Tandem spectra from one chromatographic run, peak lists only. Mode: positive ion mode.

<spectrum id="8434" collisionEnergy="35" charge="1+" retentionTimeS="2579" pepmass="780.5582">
<mz>359.1734 500.3557 502.3482 518.1877 520.2900 572.5515 574.3503 575.4844 597.2554 762.2763</mz>
<intensity>5 100 86 28 47 19 6 9 30 9</intensity>
</spectrum>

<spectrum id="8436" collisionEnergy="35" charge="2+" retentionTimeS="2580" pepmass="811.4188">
<mz>666.5108 680.2114 680.8497 723.0228 736.7592 737.4459 788.5401 793.6629 1164.5966 1165.4913</mz>
<intensity>22 49 17 20 100 35 19 11 10 19</intensity>
</spectrum>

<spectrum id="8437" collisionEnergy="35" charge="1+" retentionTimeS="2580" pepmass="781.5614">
<mz>493.4467 500.6025 501.6002 502.5853 520.5677 553.3830 565.5171 667.5253 762.9156 764.2511</mz>
<intensity>41 70 64 73 74 100 72 62 75 62</intensity>
</spectrum>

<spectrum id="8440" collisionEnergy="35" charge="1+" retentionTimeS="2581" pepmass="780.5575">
<mz>480.9382 500.3474 502.5073 518.1490 520.4114 548.1532 548.9299 597.4288 621.6562 756.9855</mz>
<intensity>21 38 37 40 38 100 48 13 13 23</intensity>
</spectrum>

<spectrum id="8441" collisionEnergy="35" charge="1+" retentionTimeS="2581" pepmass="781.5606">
<mz>478.4229 500.3831 501.4362 502.2955 503.2089 520.4862 559.8280 652.4550 670.4028 763.3090</mz>
<intensity>33 69 40 100 51 37 76 31 35 50</intensity>
</spectrum>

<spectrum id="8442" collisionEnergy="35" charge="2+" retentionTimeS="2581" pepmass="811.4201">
<mz>666.2411 680.2536 681.0110 722.9828 736.7841 737.4672 788.5362 793.7182 1164.5432 1165.5632</mz>
<intensity>17 56 18 15 100 41 27 12 10 20</intensity>
</spectrum>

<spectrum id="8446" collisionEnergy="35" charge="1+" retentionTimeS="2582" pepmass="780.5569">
<mz>500.1623 502.2665 518.2966 520.5582 555.1274 577.6275 610.4936 697.4899 720.5532 761.3906</mz>
<intensity>100 93 21 17 17 19 69 67 29 19</intensity>
</spectrum>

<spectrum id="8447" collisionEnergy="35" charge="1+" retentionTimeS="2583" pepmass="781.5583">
<mz>404.1928 500.9719 503.5331 518.3193 519.2502 520.7183 521.4265 676.4939 759.4479 763.4593</mz>
<intensity>38 48 45 51 69 32 45 41 45 100</intensity>
</spectrum>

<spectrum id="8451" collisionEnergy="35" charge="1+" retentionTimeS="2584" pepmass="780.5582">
<mz>457.5305 500.4393 502.3735 518.3266 520.3140 522.2321 548.2047 553.2781 694.7027 734.4810</mz>
<intensity>37 100 49 39 43 29 34 54 50 55</intensity>
</spectrum>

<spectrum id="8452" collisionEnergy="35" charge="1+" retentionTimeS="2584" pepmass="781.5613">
<mz>502.3754 519.6650 548.6658 572.5714 598.4324 601.6431 635.1070 650.9478 762.6491 763.4387</mz>
<intensity>40 27 26 27 25 26 26 30 100 44</intensity>
</spectrum>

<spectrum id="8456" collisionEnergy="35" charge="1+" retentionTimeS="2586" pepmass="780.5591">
<mz>456.1457 500.1767 502.3170 518.2655 519.9403 520.6411 548.4161 549.0888 553.3614 749.7267</mz>
<intensity>24 100 54 87 34 39 59 76 44 27</intensity>
</spectrum>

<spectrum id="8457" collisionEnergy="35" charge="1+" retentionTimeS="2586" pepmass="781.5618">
<mz>295.0543 457.3911 480.3121 500.6757 501.4373 502.3466 503.4994 518.2368 519.2880 694.8716</mz>
<intensity>17 41 38 100 17 41 96 51 40 38</intensity>
</spectrum>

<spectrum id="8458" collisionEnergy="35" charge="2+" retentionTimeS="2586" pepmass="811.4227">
<mz>666.2994 680.4030 723.0599 736.9476 788.5055 794.0322 1066.4395 1164.5704 1165.5381 1222.5447</mz>
<intensity>12 49 12 100 18 6 5 7 15 6</intensity>
</spectrum>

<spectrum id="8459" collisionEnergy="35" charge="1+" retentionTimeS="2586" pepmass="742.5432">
<mz>601.5284</mz>
<intensity>100</intensity>
</spectrum>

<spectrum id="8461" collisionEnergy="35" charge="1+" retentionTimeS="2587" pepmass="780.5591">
<mz>500.3995 501.2883 502.4526 518.4053 520.3598 520.9636 597.2146 667.3313 692.3793 762.5930</mz>
<intensity>100 14 47 18 45 15 65 17 13 28</intensity>
</spectrum>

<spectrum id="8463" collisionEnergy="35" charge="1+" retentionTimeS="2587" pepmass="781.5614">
<mz>343.0544 500.4248 502.4588 503.2884 520.5446 521.5070 542.2950 575.9180 759.3041 763.4262</mz>
<intensity>44 33 62 45 66 41 43 100 31 35</intensity>
</spectrum>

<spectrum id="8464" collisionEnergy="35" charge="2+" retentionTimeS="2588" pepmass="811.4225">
<mz>666.1662 680.3508 722.9601 736.4408 737.0484 788.5510 793.6620 1164.4794 1165.5320 1222.5227</mz>
<intensity>12 51 17 18 100 23 8 7 16 7</intensity>
</spectrum>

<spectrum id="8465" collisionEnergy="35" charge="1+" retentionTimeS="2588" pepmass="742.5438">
<mz>601.4761</mz>
<intensity>100</intensity>
</spectrum>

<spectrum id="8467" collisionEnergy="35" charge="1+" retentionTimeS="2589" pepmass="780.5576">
<mz>461.2070 500.4412 501.4006 502.3416 518.3657 520.5025 548.1745 582.2608 679.6011 697.2554</mz>
<intensity>30 67 25 100 49 23 37 34 27 26</intensity>
</spectrum>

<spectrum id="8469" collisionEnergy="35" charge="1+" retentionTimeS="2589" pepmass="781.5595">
<mz>500.1822 502.3384 503.3745 518.3036 521.4551 598.0114 673.5996 698.4092 721.4930 738.5649</mz>
<intensity>27 57 53 22 40 22 24 100 36 24</intensity>
</spectrum>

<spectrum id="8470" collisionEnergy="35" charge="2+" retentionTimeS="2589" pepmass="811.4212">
<mz>666.3133 680.3823 722.8933 736.9415 737.8922 788.4985 793.5848 1164.5068 1165.5282 1222.5522</mz>
<intensity>9 46 11 100 6 19 6 8 12 7</intensity>
</spectrum>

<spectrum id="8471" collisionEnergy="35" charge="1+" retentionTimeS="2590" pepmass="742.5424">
<mz>601.4393</mz>
<intensity>100</intensity>
</spectrum>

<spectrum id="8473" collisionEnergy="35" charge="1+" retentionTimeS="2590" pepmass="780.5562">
<mz>500.1802 502.2425 518.3508 520.4494 541.8288 549.0920 598.3952 671.8506 697.3027 719.3858</mz>
<intensity>100 92 63 46 42 85 28 33 29 28</intensity>
</spectrum>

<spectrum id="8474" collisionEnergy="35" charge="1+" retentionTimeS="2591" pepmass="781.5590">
<mz>395.0474 501.3437 502.3724 503.4160 521.2759 549.0855 550.5482 571.4339 672.5760 755.4078</mz>
<intensity>27 81 100 65 34 61 52 24 26 36</intensity>
</spectrum>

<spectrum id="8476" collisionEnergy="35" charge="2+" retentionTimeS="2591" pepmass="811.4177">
<mz>666.2099 680.3649 722.7663 736.3443 736.9835 788.5150 793.6563 1066.5237 1164.5438 1165.5237</mz>
<intensity>10 54 8 14 100 23 9 7 9 15</intensity>
</spectrum>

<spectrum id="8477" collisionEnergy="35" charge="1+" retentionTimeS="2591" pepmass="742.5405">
<mz>601.4461</mz>
<intensity>100</intensity>
</spectrum>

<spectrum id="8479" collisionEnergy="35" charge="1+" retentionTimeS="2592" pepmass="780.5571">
<mz>260.1057 425.3161 500.2406 502.3441 518.3440 568.2047 575.5439 597.3838 630.6584 720.2938</mz>
<intensity>16 19 72 100 95 26 39 55 22 17</intensity>
</spectrum>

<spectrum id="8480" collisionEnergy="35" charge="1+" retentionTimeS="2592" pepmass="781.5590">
<mz>501.3268 502.3427 503.3707 518.2795 521.3848 548.3470 598.5446 681.3594 698.3554 763.4222</mz>
<intensity>80 67 100 36 27 58 57 46 30 46</intensity>
</spectrum>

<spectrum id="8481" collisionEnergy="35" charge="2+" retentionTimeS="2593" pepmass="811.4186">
<mz>666.4834 680.2459 680.9717 722.7665 736.7947 737.4852 788.4738 1164.6062 1165.5898 1222.4985</mz>
<intensity>18 54 21 16 100 37 24 10 22 12</intensity>
</spectrum>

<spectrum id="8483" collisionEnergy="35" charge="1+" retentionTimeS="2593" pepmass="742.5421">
<mz>601.4332</mz>
<intensity>100</intensity>
</spectrum>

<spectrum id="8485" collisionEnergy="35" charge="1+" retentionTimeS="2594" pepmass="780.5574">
<mz>296.7740 443.2181 500.4175 502.2064 518.2678 520.3608 548.0932 697.7287 720.4717 721.7707</mz>
<intensity>18 12 100 73 14 31 53 22 15 12</intensity>
</spectrum>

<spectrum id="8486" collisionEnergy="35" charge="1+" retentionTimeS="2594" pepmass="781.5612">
<mz>500.4086 502.4255 503.2181 521.3137 572.7542 688.9578 698.4468 723.5035 759.7033 763.4016</mz>
<intensity>100 51 64 28 53 44 23 43 37 42</intensity>
</spectrum>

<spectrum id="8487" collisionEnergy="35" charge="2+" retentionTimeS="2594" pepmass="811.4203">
<mz>666.2339 680.2604 680.9682 722.8198 736.7767 737.4727 788.3276 788.9984 793.8108 1165.5363</mz>
<intensity>13 56 17 13 100 39 18 9 16 22</intensity>
</spectrum>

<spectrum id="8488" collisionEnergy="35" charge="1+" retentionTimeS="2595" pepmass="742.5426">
<mz>601.4565</mz>
<intensity>100</intensity>
</spectrum>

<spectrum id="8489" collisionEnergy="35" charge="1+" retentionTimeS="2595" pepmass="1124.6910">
<mz>994.7301 995.6077 1038.6655 1065.7629 1066.6232 1067.7335 1096.6621 1105.7660 1106.6608</mz>
<intensity>3 7 4 43 100 3 5 7 27</intensity>
</spectrum>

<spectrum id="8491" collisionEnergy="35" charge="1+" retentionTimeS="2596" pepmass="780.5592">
<mz>371.6754 434.2070 500.4564 502.5383 518.4139 520.4282 597.6100 684.6636 721.3732 756.0711</mz>
<intensity>21 19 100 77 55 61 28 30 19 44</intensity>
</spectrum>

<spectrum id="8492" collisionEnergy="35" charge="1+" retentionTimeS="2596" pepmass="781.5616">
<mz>500.3605 502.0888 503.2008 503.8597 518.4449 520.0859 521.4561 549.2960 553.4743 680.2777</mz>
<intensity>100 74 62 40 33 42 28 57 36 38</intensity>
</spectrum>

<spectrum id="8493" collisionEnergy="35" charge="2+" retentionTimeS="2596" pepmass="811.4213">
<mz>666.2760 679.8059 680.4886 723.0013 736.8408 737.6431 788.5169 793.7896 1165.5120 1222.5010</mz>
<intensity>11 8 44 15 100 29 22 8 15 10</intensity>
</spectrum>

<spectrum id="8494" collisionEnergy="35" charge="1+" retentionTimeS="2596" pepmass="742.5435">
<mz>601.4477</mz>
<intensity>100</intensity>
</spectrum>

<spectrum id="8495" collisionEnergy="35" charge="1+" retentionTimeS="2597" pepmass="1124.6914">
<mz>994.5790 995.5547 1037.8337 1038.6509 1065.5737 1066.6052 1067.6580 1096.5781 1105.8247 1106.6241</mz>
<intensity>3 8 2 3 29 100 4 5 8 21</intensity>
</spectrum>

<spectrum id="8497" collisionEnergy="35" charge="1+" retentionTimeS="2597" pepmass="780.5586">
<mz>357.2230 500.7549 502.5738 518.2583 520.3554 542.6804 693.2853 695.4902 697.5458 763.0411</mz>
<intensity>8 45 100 44 8 58 11 14 12 12</intensity>
</spectrum>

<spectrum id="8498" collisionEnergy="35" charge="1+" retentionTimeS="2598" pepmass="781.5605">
<mz>485.1655 500.5847 501.4788 502.3373 503.3268 518.4610 521.3990 572.4320 609.5851 697.7232</mz>
<intensity>29 22 46 31 56 100 26 20 28 30</intensity>
</spectrum>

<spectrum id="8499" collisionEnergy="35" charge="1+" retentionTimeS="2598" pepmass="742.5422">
<mz>601.4035</mz>
<intensity>100</intensity>
</spectrum>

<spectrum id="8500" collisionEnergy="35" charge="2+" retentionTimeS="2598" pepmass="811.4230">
<mz>666.1567 680.3309 723.0469 728.0723 736.9174 788.2985 789.0124 793.5975 1165.5283 1222.5950</mz>
<intensity>13 50 12 6 100 15 7 9 18 6</intensity>
</spectrum>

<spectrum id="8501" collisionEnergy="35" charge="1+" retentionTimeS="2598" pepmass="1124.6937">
<mz>994.5527 995.5234 1038.6907 1065.6229 1066.6147 1067.7284 1095.6569 1096.6746 1105.6670 1106.6082</mz>
<intensity>6 7 4 69 100 3 2 4 14 27</intensity>
</spectrum>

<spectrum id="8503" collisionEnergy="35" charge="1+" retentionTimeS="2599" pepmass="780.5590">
<mz>455.2719 500.3635 502.5174 520.2303 548.4308 597.5450 690.0549 744.6868 748.8676 759.1736</mz>
<intensity>18 100 40 20 65 19 23 15 14 18</intensity>
</spectrum>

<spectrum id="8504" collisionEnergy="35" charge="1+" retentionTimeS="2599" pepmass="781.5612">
<mz>500.4005 501.6047 502.4677 503.2659 523.4494 572.3490 582.5798 598.4008 601.5020 764.0712</mz>
<intensity>31 47 100 52 30 25 32 38 26 97</intensity>
</spectrum>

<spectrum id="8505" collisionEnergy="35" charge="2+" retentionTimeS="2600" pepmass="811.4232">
<mz>666.2790 680.2065 680.9805 722.7695 736.9321 788.5007 793.9451 1066.4800 1164.5895 1165.5669</mz>
<intensity>11 37 13 9 100 16 7 5 6 17</intensity>
</spectrum>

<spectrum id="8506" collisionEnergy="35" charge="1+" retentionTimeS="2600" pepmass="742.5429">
<mz>601.4135</mz>
<intensity>100</intensity>
</spectrum>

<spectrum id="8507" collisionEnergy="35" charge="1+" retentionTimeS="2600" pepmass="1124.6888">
<mz>994.7760 995.6689 1038.5693 1065.7915 1066.6626 1067.5942 1095.5990 1096.6604 1105.6382 1106.6031</mz>
<intensity>7 6 4 81 100 4 3 4 15 29</intensity>
</spectrum>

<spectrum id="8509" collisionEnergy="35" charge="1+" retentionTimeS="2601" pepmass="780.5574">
<mz>440.9815 452.4430 500.4995 502.4869 518.5578 520.3228 585.1055 597.9109 615.8074 715.6555</mz>
<intensity>9 6 44 100 50 38 17 14 14 7</intensity>
</spectrum>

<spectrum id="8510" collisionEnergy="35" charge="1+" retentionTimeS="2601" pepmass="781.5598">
<mz>319.2601 455.5255 475.3671 500.4691 502.3544 503.3785 524.8313 707.0068 721.4574 738.3596</mz>
<intensity>57 26 22 100 26 56 23 49 39 26</intensity>
</spectrum>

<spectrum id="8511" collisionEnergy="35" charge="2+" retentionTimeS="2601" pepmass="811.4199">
<mz>666.1558 680.2425 680.9689 722.7914 736.9457 788.5391 793.6815 1066.4114 1164.6388 1165.5586</mz>
<intensity>13 44 13 9 100 24 10 7 10 16</intensity>
</spectrum>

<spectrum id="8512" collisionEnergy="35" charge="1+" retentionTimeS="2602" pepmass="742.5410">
<mz>601.4379</mz>
<intensity>100</intensity>
</spectrum>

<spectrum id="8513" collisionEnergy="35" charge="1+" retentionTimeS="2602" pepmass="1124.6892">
<mz>864.5674 994.9154 995.5991 1038.7275 1065.7556 1066.6106 1067.6049 1096.5833 1106.5470</mz>
<intensity>2 2 7 3 13 100 4 3 27</intensity>
</spectrum>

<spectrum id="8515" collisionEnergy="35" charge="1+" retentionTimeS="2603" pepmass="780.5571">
<mz>335.0273 441.4115 491.3065 500.3199 502.3630 518.0433 520.2669 555.2472 721.2870 735.9733</mz>
<intensity>12 17 22 100 93 17 45 12 23 14</intensity>
</spectrum>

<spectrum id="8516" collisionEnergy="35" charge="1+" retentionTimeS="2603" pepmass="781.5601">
<mz>500.2105 501.4814 502.4717 520.8879 521.6505 548.6898 549.4343 691.8968 737.9158 763.0600</mz>
<intensity>100 51 94 66 50 30 48 38 46 89</intensity>
</spectrum>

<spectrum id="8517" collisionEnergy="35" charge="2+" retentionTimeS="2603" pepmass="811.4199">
<mz>666.2222 680.2180 680.9838 722.8152 736.7826 737.5174 788.3063 793.6135 1164.5580 1165.4934</mz>
<intensity>14 45 13 13 100 21 16 7 9 19</intensity>
</spectrum>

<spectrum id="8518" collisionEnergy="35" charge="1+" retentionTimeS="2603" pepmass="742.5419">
<mz>601.4417</mz>
<intensity>100</intensity>
</spectrum>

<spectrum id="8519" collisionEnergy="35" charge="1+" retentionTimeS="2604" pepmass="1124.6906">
<mz>995.5537 1038.7152 1062.5786 1065.6677 1066.6216 1067.6033 1096.6492 1106.5845</mz>
<intensity>6 4 2 8 100 4 4 25</intensity>
</spectrum>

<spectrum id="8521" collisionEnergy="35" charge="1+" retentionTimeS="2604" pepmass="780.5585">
<mz>305.2344 500.4136 502.3397 518.0273 520.2585 548.4240 597.7130 630.5244 639.1878 763.2942</mz>
<intensity>9 32 100 11 10 31 8 13 8 22</intensity>
</spectrum>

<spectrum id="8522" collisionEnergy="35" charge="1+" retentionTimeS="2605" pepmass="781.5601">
<mz>500.3786 501.2559 502.3854 503.3890 518.3602 520.3832 521.3602 548.7898 608.6245 763.7201</mz>
<intensity>100 71 55 43 40 76 46 20 20 36</intensity>
</spectrum>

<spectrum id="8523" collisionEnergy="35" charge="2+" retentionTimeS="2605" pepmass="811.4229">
<mz>666.1943 680.2409 680.8886 723.0460 736.9401 788.3546 793.5839 1066.5005 1165.5006 1166.4696</mz>
<intensity>13 42 10 13 100 17 12 6 17 7</intensity>
</spectrum>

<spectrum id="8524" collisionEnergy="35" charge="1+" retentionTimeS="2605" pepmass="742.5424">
<mz>601.5060</mz>
<intensity>100</intensity>
</spectrum>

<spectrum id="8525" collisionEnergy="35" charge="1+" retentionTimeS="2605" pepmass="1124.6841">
<mz>994.8193 995.6343 1038.6324 1062.6418 1065.7135 1066.6050 1067.5969 1096.8295 1105.7225 1106.6289</mz>
<intensity>2 7 4 3 30 100 3 3 6 26</intensity>
</spectrum>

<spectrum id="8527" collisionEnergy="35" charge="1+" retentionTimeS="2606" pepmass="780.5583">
<mz>425.2374 455.7329 500.4057 502.3834 518.3291 520.4447 582.3347 630.9784 720.5006 762.3356</mz>
<intensity>11 8 56 100 26 20 9 17 9 10</intensity>
</spectrum>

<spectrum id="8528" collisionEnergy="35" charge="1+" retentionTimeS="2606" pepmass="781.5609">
<mz>455.2920 500.3248 502.0584 503.4222 520.5880 521.2663 545.4315 640.5613 707.7285 734.9814</mz>
<intensity>62 83 100 79 80 87 75 44 39 36</intensity>
</spectrum>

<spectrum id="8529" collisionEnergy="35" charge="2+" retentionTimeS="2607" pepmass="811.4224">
<mz>666.2768 680.2537 681.0494 722.8480 736.7759 737.4875 788.5317 793.5723 1164.5710 1165.5078</mz>
<intensity>16 55 12 15 100 42 25 12 12 19</intensity>
</spectrum>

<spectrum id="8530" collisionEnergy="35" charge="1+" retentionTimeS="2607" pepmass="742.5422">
<mz>601.4420</mz>
<intensity>100</intensity>
</spectrum>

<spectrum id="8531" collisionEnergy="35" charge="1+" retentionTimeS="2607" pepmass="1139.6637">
<mz>1010.4958 1053.5717 1081.5787 1082.5864 1111.6302 1121.5830</mz>
<intensity>3 3 100 3 2 40</intensity>
</spectrum>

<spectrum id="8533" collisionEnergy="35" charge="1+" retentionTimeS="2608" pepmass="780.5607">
<mz>454.9730 500.3804 502.4485 518.3538 520.4368 597.3675 640.2910 688.9015 698.7801 726.2964</mz>
<intensity>22 100 39 30 15 14 10 17 31 10</intensity>
</spectrum>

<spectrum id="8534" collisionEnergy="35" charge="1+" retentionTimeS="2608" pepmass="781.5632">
<mz>500.4858 501.5016 503.2771 519.3458 520.3646 521.4722 575.0898 691.4564 699.0854 738.5585</mz>
<intensity>100 47 55 60 21 100 21 29 40 28</intensity>
</spectrum>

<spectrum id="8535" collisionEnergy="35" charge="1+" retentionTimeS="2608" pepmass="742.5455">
<mz>601.4350</mz>
<intensity>100</intensity>
</spectrum>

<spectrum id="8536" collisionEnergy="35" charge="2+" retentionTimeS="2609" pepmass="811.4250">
<mz>666.1755 680.2651 680.9788 722.9903 736.7741 737.4915 788.3743 793.6392 1164.4868 1165.4810</mz>
<intensity>11 49 16 18 100 36 22 11 9 18</intensity>
</spectrum>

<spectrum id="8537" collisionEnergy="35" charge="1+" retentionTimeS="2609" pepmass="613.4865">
<mz>448.1717 475.3131 489.4139 503.4590 517.5399 521.4637 539.4747 543.4844 577.3502 595.4270</mz>
<intensity>40 8 9 21 9 43 25 10 8 100</intensity>
</spectrum>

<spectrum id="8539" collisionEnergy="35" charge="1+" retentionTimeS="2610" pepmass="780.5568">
<mz>500.3273 501.1664 502.2611 518.3857 520.0273 524.3083 697.5341 719.8882 737.5604 763.0339</mz>
<intensity>100 10 37 76 17 17 9 17 8 9</intensity>
</spectrum>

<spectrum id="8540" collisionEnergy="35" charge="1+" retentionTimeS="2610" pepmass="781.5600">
<mz>444.2829 500.0245 501.2506 502.4233 519.8159 549.1443 667.3310 711.0786 763.1509 766.2689</mz>
<intensity>25 25 100 40 26 18 28 28 27 19</intensity>
</spectrum>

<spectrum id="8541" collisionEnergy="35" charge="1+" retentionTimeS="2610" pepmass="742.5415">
<mz>601.4009</mz>
<intensity>100</intensity>
</spectrum>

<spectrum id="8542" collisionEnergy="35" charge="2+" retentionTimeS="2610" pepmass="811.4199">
<mz>666.1606 679.7881 680.5049 722.9677 736.9592 788.5384 793.6860 1164.4895 1165.5206 1222.5027</mz>
<intensity>11 8 48 10 100 20 7 7 18 7</intensity>
</spectrum>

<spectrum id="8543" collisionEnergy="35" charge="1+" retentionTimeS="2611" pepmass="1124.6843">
<mz>864.4797 994.6837 995.5604 1038.6514 1065.7770 1066.6487 1067.7218 1096.6565 1105.8560 1106.6145</mz>
<intensity>3 2 8 4 29 100 4 3 8 25</intensity>
</spectrum>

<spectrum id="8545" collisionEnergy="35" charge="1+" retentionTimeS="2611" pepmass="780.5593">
<mz>342.3170 458.4462 500.3920 502.4908 518.4086 520.3813 597.0904 691.6397 697.2850 731.0292</mz>
<intensity>13 12 100 65 49 31 18 21 73 65</intensity>
</spectrum>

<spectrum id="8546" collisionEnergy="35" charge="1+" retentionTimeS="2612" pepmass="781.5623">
<mz>500.5200 501.3028 502.3877 503.3230 520.3059 521.4618 546.3046 548.5668 553.4947 598.4190</mz>
<intensity>60 94 100 61 47 48 35 49 54 54</intensity>
</spectrum>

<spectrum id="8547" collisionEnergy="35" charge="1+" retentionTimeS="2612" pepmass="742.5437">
<mz>601.4540</mz>
<intensity>100</intensity>
</spectrum>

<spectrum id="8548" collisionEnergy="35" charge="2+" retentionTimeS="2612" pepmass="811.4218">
<mz>666.1536 680.2418 680.9984 723.0551 736.7823 737.5047 788.4236 793.9388 1164.4343 1165.5774</mz>
<intensity>13 53 17 17 100 33 22 11 9 23</intensity>
</spectrum>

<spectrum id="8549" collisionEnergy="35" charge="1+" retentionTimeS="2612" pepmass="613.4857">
<mz>335.3597 448.1269 475.3928 489.3912 503.3755 521.4064 529.4402 539.4854 577.4871 595.4753</mz>
<intensity>10 39 9 11 23 49 8 22 7 100</intensity>
</spectrum>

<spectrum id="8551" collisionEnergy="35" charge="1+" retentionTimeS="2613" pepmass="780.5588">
<mz>354.2268 500.3615 502.3981 518.1203 520.3593 548.2763 597.7646 601.2659 704.3496 736.7000</mz>
<intensity>16 32 27 22 53 100 20 11 10 13</intensity>
</spectrum>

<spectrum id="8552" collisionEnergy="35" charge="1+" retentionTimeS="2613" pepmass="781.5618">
<mz>503.5405 519.2513 520.2119 521.3433 549.0032 598.4169 641.2736 683.3749 721.2978 764.5541</mz>
<intensity>48 56 18 17 100 22 22 38 37 16</intensity>
</spectrum>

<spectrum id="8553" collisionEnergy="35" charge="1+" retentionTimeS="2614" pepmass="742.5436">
<mz>601.4542</mz>
<intensity>100</intensity>
</spectrum>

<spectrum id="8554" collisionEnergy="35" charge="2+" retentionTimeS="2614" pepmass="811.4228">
<mz>666.2349 680.2267 680.9732 722.8672 736.7625 737.4765 788.3580 789.0928 794.0455 1165.5057</mz>
<intensity>15 51 14 13 100 34 15 9 10 18</intensity>
</spectrum>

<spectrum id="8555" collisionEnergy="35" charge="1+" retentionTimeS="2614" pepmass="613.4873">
<mz>335.3364 337.2733 448.0999 489.3159 503.5037 521.4952 529.5029 539.4866 557.3804 595.4456</mz>
<intensity>11 11 36 11 18 43 10 27 11 100</intensity>
</spectrum>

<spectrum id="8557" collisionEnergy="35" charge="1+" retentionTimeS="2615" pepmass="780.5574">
<mz>431.3551 500.1977 502.4965 518.3529 520.1907 549.3239 572.6717 582.4075 707.4979 756.1979</mz>
<intensity>27 44 100 75 22 24 24 19 22 39</intensity>
</spectrum>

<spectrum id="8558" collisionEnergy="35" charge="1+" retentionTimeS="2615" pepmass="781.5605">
<mz>500.3920 501.5413 502.4604 503.4047 518.2506 519.4454 520.3875 521.5391 572.1382 582.2449</mz>
<intensity>100 23 39 18 44 34 34 22 21 17</intensity>
</spectrum>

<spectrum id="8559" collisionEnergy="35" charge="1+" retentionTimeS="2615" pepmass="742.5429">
<mz>601.4505</mz>
<intensity>100</intensity>
</spectrum>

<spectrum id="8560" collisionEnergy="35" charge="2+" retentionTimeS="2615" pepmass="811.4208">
<mz>666.2551 680.2360 680.9613 722.9853 728.1685 736.8149 737.5280 788.5214 1164.6252 1165.5890</mz>
<intensity>11 46 15 17 8 100 21 17 9 16</intensity>
</spectrum>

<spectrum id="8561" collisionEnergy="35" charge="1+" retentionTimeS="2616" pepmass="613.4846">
<mz>337.2551 448.2274 489.3779 503.4702 521.4230 529.3309 539.4838 543.5374 577.4128 595.4979</mz>
<intensity>11 24 9 21 42 8 26 11 10 100</intensity>
</spectrum>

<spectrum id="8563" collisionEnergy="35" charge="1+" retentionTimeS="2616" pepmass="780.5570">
<mz>241.1752 377.1412 502.0702 518.1356 520.3398 548.5400 554.9644 597.3826 618.6528 762.6910</mz>
<intensity>23 23 100 39 55 82 22 71 29 25</intensity>
</spectrum>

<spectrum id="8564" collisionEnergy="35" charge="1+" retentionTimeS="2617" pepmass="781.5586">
<mz>500.4863 501.2513 502.3233 503.2822 518.3210 520.8461 521.5717 548.5580 601.4028 763.3476</mz>
<intensity>48 65 100 36 60 81 36 67 33 82</intensity>
</spectrum>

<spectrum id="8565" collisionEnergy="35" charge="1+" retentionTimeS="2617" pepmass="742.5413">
<mz>601.4034</mz>
<intensity>100</intensity>
</spectrum>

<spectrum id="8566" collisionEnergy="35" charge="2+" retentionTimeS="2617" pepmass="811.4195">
<mz>666.2131 680.2565 681.0353 722.8318 723.4846 736.7639 737.4796 788.5336 1164.4739 1165.5081</mz>
<intensity>17 54 10 12 9 100 31 26 8 19</intensity>
</spectrum>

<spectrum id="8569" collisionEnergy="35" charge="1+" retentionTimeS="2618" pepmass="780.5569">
<mz>326.2780 478.0289 500.1653 502.3488 518.0934 520.2992 658.3486 701.2210 707.3578 708.8849</mz>
<intensity>19 28 71 87 71 100 19 25 44 28</intensity>
</spectrum>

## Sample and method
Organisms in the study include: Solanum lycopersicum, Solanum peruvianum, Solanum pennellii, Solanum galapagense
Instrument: LTQ-FT (Thermo Fisher Scientific)
Sample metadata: cultivar: LA0372; tissue: fruit; organism: Solanum peruvianum
Study: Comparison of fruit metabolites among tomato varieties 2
